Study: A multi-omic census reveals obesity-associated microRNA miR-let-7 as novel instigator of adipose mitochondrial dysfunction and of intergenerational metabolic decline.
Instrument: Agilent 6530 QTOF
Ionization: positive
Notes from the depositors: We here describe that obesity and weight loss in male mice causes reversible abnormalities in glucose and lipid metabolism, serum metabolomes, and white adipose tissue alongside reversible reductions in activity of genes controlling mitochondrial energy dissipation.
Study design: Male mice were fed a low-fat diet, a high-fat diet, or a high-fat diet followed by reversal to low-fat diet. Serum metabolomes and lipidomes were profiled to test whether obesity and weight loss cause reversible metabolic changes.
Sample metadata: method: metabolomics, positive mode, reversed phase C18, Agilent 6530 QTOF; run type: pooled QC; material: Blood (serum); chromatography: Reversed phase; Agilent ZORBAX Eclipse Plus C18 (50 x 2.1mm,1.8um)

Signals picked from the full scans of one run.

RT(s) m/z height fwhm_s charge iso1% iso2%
193 732.106 5.0e2 5 - - -
193 220.976 4.7e2 2 - - -
193 168.920 4.7e2 6 - - -
193 134.078 4.2e2 3 - - -
193 64.082 3.8e2 2 - - -
193 178.122 1.6e3 9 - - -
193 197.996 1.1e3 4 - - -
193 140.965 1.0e3 4 - - -
193 430.913 4.0e2 2 - - -
193 127.039 1.1e3 18 - - -
193 139.050 6.9e2 18 - - -
193 190.968 5.1e2 3 - - -
193 130.526 4.0e2 2 - - -
193 90.903 3.7e2 3 - - -
194 153.955 7.0e2 2 - - -
194 99.972 6.0e2 5 - - -
194 143.164 5.8e2 7 - - -
194 104.068 4.4e2 2 - - -
194 224.989 5.3e2 4 - - -
194 88.981 6.8e2 6 - - -
194 99.046 5.1e2 2 - - -
195 158.102 6.6e2 4 - - -
195 64.102 2.6e2 2 - - -
195 294.015 7.0e2 5 - - -
195 234.948 1.1e3 18 - - -
195 186.973 1.1e3 2 - - -
195 130.085 7.5e2 4 - - -
195 95.972 4.6e2 5 - - -
195 69.994 4.4e2 10 - - -
195 196.991 4.0e2 2 - - -
196 143.960 1.3e3 15 - - -
196 143.993 1.1e3 32 - - -
196 131.930 1.1e3 18 - - -
196 141.069 5.1e2 4 - - -
196 72.987 4.9e2 14 - - -
196 122.171 4.4e2 4 - - -
196 222.109 4.0e2 5 - - -
196 326.085 3.9e2 4 - - -
196 183.987 1.5e3 30 - - -
196 328.087 9.3e2 3 - - -
196 123.062 8.9e2 4 - - -
196 257.971 8.3e2 4 - - -
196 261.994 3.1e2 4 - - -
197 130.044 1.4e3 4 - - -
197 122.145 8.7e2 6 - - -
197 285.078 5.2e2 4 - - -
197 184.094 4.5e2 5 - - -
198 170.081 1.5e3 3 - - -
198 69.034 1.4e3 4 - - -
198 100.156 9.2e2 3 - - -
198 960.963 6.8e2 7 - - -
198 153.031 4.8e2 4 - - -
198 340.156 7.8e2 4 - - -
198 165.102 7.4e2 2 - - -
198 227.125 4.1e2 2 - - -
198 162.106 3.2e2 2 - - -
198 139.965 1.9e3 52 - - -
198 199.989 1.1e3 20 - - -
198 269.109 7.6e2 4 - - -
198 124.960 3.2e2 3 - - -
199 154.969 1.9e3 35 - - -
199 193.931 7.2e2 3 - - -
199 191.086 6.6e2 2 - - -
199 391.279 2.9e2 5 - - -
199 184.984 1.9e3 8 - - -
199 236.938 1.2e3 12 - - -
199 197.997 9.2e2 62 - - -
199 158.106 8.7e2 3 - - -
199 130.524 5.6e2 2 - - -
199 135.001 4.1e2 2 - - -
199 171.993 1.2e3 29 - - -
199 138.965 1.1e3 9 - - -
199 144.983 8.7e2 11 - - -
199 156.970 7.8e2 23 - - -
199 110.057 5.2e2 6 - - -
199 104.011 4.4e2 7 - - -
200 717.128 6.8e2 39 - - -
200 133.100 5.5e2 7 - - -
200 134.078 5.0e2 8 - - -
200 925.016 4.9e2 23 - - -
200 748.030 3.8e2 2 - - -
200 59.061 1.1e3 17 - - -
200 142.055 1.1e3 7 - - -
200 128.067 9.2e2 4 - - -
200 116.070 9.0e2 9 - - -
200 129.053 5.8e2 4 - - -
200 110.066 5.7e2 4 - - -
200 220.974 5.4e2 8 - - -
200 168.919 4.7e2 5 - - -
200 67.934 3.8e2 6 - - -
200 159.968 1.8e3 58 - - -
200 195.993 1.7e3 64 - - -
200 181.986 1.0e3 11 - - -
200 109.943 8.9e2 5 - - -
200 91.010 4.4e2 2 - - -
201 183.096 7.3e2 4 - - -
201 147.074 6.5e2 8 - - -
201 279.006 5.6e2 6 - - -
201 298.114 1.9e3 3 - - -
201 142.965 1.4e3 3 - - -
201 99.970 9.0e2 11 - - -
201 104.107 8.3e2 39 - - -
201 226.109 6.4e2 6 - - -
201 433.150 5.7e2 3 - - -
201 264.075 5.6e2 9 - - -
201 120.960 4.9e2 7 - - -
201 68.994 1.6e3 102 - - -
201 163.055 4.9e2 10 - - -
203 186.972 1.3e3 4 - - -
203 140.961 1.1e3 6 - - -
203 441.298 6.8e2 12 - - -
203 107.087 5.5e2 8 - - -
203 235.039 4.4e2 4 - - -
203 89.941 4.0e2 3 - - -
203 371.189 1.6e3 5 2 51 -
203 146.075 1.4e3 5 - - -
203 203.051 8.2e2 11 - - -
203 111.062 6.7e2 18 - - -
203 287.887 6.4e2 9 - - -
203 111.015 5.2e2 12 - - -
203 89.584 4.9e2 7 - - -
203 166.962 3.5e2 3 - - -
203 257.967 1.4e3 16 - - -
203 186.077 7.9e2 4 - - -
203 204.122 6.2e2 6 - - -
203 149.951 6.0e2 10 - - -
203 960.974 5.3e2 4 - - -
203 923.408 4.4e2 6 - - -
203 141.071 4.2e2 4 - - -
204 207.987 1.1e3 4 - - -
204 132.003 9.5e2 7 - - -
204 430.915 5.3e2 7 - - -
204 247.941 5.3e2 9 - - -
204 185.988 4.6e2 5 - - -
205 61.036 1.1e3 3 - - -
205 342.191 7.7e2 4 - - -
205 109.947 7.6e2 6 - - -
205 224.991 6.1e2 8 - - -
206 223.989 1.7e3 6 - - -
206 184.987 1.5e3 5 - - -
206 100.155 1.4e3 9 - - -
206 193.930 9.6e2 11 - - -
206 88.509 8.8e2 8 - - -
206 162.110 5.9e2 6 - - -
206 117.934 5.8e2 39 - - -
206 100.933 5.7e2 8 - - -
206 64.079 4.6e2 18 - - -
206 104.070 4.2e2 6 - - -
207 207.985 1.3e3 47 - - -
207 72.937 9.2e2 78 - - -
207 294.599 8.1e2 3 - - -
207 175.103 7.3e2 7 - - -
207 166.958 4.8e2 4 - - -
207 65.019 3.6e2 10 - - -
207 139.051 7.7e2 5 - - -
207 72.081 7.3e2 31 - - -
207 106.049 6.6e2 14 - - -
207 234.946 6.2e2 4 - - -
207 265.090 6.2e2 3 - - -
207 174.033 5.4e2 9 - - -
207 112.954 4.9e2 11 - - -
207 104.009 4.3e2 4 - - -
207 208.128 3.7e2 6 - - -
207 60.986 3.1e2 5 - - -
207 110.011 1.8e3 86 - - -
207 174.954 8.9e2 11 - - -
207 89.006 8.4e2 18 - - -
207 147.079 7.2e2 6 - - -
207 109.942 7.1e2 25 - - -
207 182.084 6.6e2 6 - - -
207 141.068 6.0e2 18 - - -
207 110.058 5.1e2 11 - - -
207 430.910 3.4e2 14 - - -
208 392.166 1.5e3 2 - - -
208 527.204 6.4e2 3 - - -
208 130.524 5.4e2 21 - - -
208 163.060 4.4e2 8 - - -
208 193.984 4.2e2 7 - - -
210 133.097 4.0e2 7 - - -
212 172.959 1.3e3 17 - - -
212 177.106 8.8e2 10 - - -
212 72.985 7.1e2 16 - - -
212 271.152 5.8e2 13 - - -
214 133.101 6.2e2 17 - - -
214 132.006 6.1e2 22 - - -
216 176.092 1.2e3 11 - - -
216 128.068 1.1e3 13 - - -
216 132.001 6.2e2 20 - - -
216 91.009 5.5e2 13 - - -
218 130.046 1.3e3 16 - - -
218 158.103 7.8e2 11 - - -
218 134.078 5.5e2 15 - - -
218 122.169 4.6e2 15 - - -
221 224.125 1.6e3 11 - - -
221 159.968 1.2e3 67 - - -
221 200.993 9.3e2 16 - - -
221 111.017 4.7e2 19 - - -
221 234.998 4.4e2 11 - - -
223 208.132 1.6e3 10 - - -
223 138.967 6.1e2 16 - - -
